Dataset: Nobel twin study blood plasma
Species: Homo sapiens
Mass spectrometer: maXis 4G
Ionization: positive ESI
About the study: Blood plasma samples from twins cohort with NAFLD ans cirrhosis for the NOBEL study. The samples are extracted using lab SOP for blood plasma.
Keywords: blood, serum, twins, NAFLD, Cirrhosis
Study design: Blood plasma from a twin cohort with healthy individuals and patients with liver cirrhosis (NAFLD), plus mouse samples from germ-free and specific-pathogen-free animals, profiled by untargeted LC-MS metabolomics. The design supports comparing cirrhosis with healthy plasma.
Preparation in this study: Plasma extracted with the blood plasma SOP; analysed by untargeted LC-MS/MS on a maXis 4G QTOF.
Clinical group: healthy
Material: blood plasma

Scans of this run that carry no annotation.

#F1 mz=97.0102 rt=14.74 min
#ProductMz|I(rel)
97.0087|999
88.0033|856
87.0047|526
77.9982|500
77.9406|366
95.0116|366
94.0143|187
83.9972|161
79.0015|143

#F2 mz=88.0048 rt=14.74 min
#ProductMz|I(rel)
88.0058|999
83.9966|292
85.0249|151

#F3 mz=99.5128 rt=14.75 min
#ProductMz|I(rel)
97.0101|999
88.0049|578
98.0074|317
89.0021|157
96.0100|123
87.0048|112
78.9988|98
79.9974|46

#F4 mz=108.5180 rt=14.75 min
#ProductMz|I(rel)
87.0049|999
96.0097|922
98.0132|788
88.0056|234
77.9994|230
97.0097|207
89.0093|136
82.9968|97
105.0156|88
102.9601|86
85.0079|75
104.0201|68
76.9986|66
106.0183|64
90.9501|61
86.9143|54
87.1236|54
96.0550|50

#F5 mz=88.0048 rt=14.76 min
#ProductMz|I(rel)
88.0057|999
86.0053|370
85.0206|306
81.9985|241
74.9982|200
75.9256|141
78.0026|76

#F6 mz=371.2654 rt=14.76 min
#ProductMz|I(rel)
371.2662|999
162.9468|219
198.9698|170
180.9593|166
362.2603|118
136.9329|93
248.1479|87
264.2685|83
118.9224|79
184.0735|77
154.9447|73
104.1090|63
81.0686|57
85.1058|51
351.9894|48
95.0877|46
266.0202|43
232.2105|41

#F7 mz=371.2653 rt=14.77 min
#ProductMz|I(rel)
371.2665|999
180.9581|194
198.9658|153
362.2591|131
258.0439|124
362.7538|115
162.9489|106
184.0759|85
104.1053|62
264.2701|62
251.0170|49
176.9979|45
148.0565|41
261.0461|41
118.9231|41
124.0860|39
226.9709|39
256.2346|39

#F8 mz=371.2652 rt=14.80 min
#ProductMz|I(rel)
371.2659|999
162.9471|186
198.9659|160
124.0874|155
261.1550|114
84.9610|98
315.3511|94
247.1684|84
149.1365|83
362.2545|78
363.2671|73
327.8502|72
264.2685|70
222.9481|69
251.8407|69
244.8572|66
139.8848|64
363.7669|64

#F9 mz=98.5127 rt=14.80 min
#ProductMz|I(rel)
87.0044|999
96.0098|693
97.0101|182
77.9996|167
88.0051|104

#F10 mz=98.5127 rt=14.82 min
#ProductMz|I(rel)
87.0047|999
96.0098|886
77.9996|218
88.0052|108
97.0104|103
86.0079|47
82.9960|42

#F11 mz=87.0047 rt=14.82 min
#ProductMz|I(rel)
87.0039|999
77.0021|407

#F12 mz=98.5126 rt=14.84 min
#ProductMz|I(rel)
87.0047|999
96.0101|684
77.9991|166
88.0056|68
97.0106|68
86.0067|42

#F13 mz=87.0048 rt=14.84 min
#ProductMz|I(rel)
87.0035|999
85.0088|590
76.9997|578
84.9611|481

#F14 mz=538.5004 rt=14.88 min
#ProductMz|I(rel)
507.4991|999
498.4984|656
508.0025|287
498.9894|240
516.5004|154
150.9662|151
499.4918|133
509.9957|122
519.0033|122
299.9287|118
510.5077|113
246.9200|111
479.4813|109
526.9948|104
175.9872|98
411.9447|98
527.4943|93
348.8171|87

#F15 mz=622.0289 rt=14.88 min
#ProductMz|I(rel)
622.0267|999
540.0023|134
475.9886|53
477.9911|45
393.9734|44
289.9455|43
291.9397|40
413.9780|38
541.0184|32
285.9526|30
229.9215|29
351.9582|29
249.9309|29
265.9482|27
558.0231|27
225.9295|26
269.9436|26
415.9765|26

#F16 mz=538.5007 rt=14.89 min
#ProductMz|I(rel)
507.5011|999
498.4941|895
498.9897|262
508.0103|167
518.9985|144
246.9226|133
517.0059|103
480.4775|98
266.9120|97
451.9530|94
451.4856|89
247.9334|78
526.5068|77
303.8236|76
377.8924|75
214.9152|73
453.9548|73
516.5090|72

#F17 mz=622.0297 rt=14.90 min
#ProductMz|I(rel)
622.0276|999
540.0041|104
477.9866|43
227.9258|39
250.9103|38
247.9298|35
558.0131|35
248.9177|30
415.9739|30
289.9456|28
229.9249|28
269.9362|28
245.9382|22
287.9516|21
185.9498|21
475.9870|21
311.9445|20
228.9104|18

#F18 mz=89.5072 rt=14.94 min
#ProductMz|I(rel)
87.0049|999
77.9992|165
82.9963|53
86.0071|42

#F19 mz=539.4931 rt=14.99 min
#ProductMz|I(rel)
507.4994|999
498.4907|942
480.4781|549
508.0045|444
489.4843|237
508.4978|215
498.9970|200
527.0036|178
320.9194|130
229.9258|116
442.4909|104
134.9619|98
489.9856|94
453.9565|87
115.9579|86
510.5013|83
295.9364|78
451.5177|76

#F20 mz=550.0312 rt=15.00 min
#ProductMz|I(rel)
526.9909|999
538.4998|636
115.9592|317
527.4931|177
527.9950|145
539.0021|135
133.9706|132
508.9824|115
519.0137|87
537.0002|80
517.9823|79
95.0101|77
539.5018|74
528.4916|61
509.4914|58
529.4969|54
526.4950|48
117.9626|46

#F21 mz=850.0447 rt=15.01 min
#ProductMz|I(rel)
808.0043|999
850.0501|515
675.9801|259
809.0049|195
299.9288|133
359.9480|123
655.9750|116
319.9326|107
543.9646|105
583.9718|100
317.9397|62
429.9561|59
523.9471|57
563.9698|57
348.9729|55
258.9586|52
493.9734|51
175.9874|50
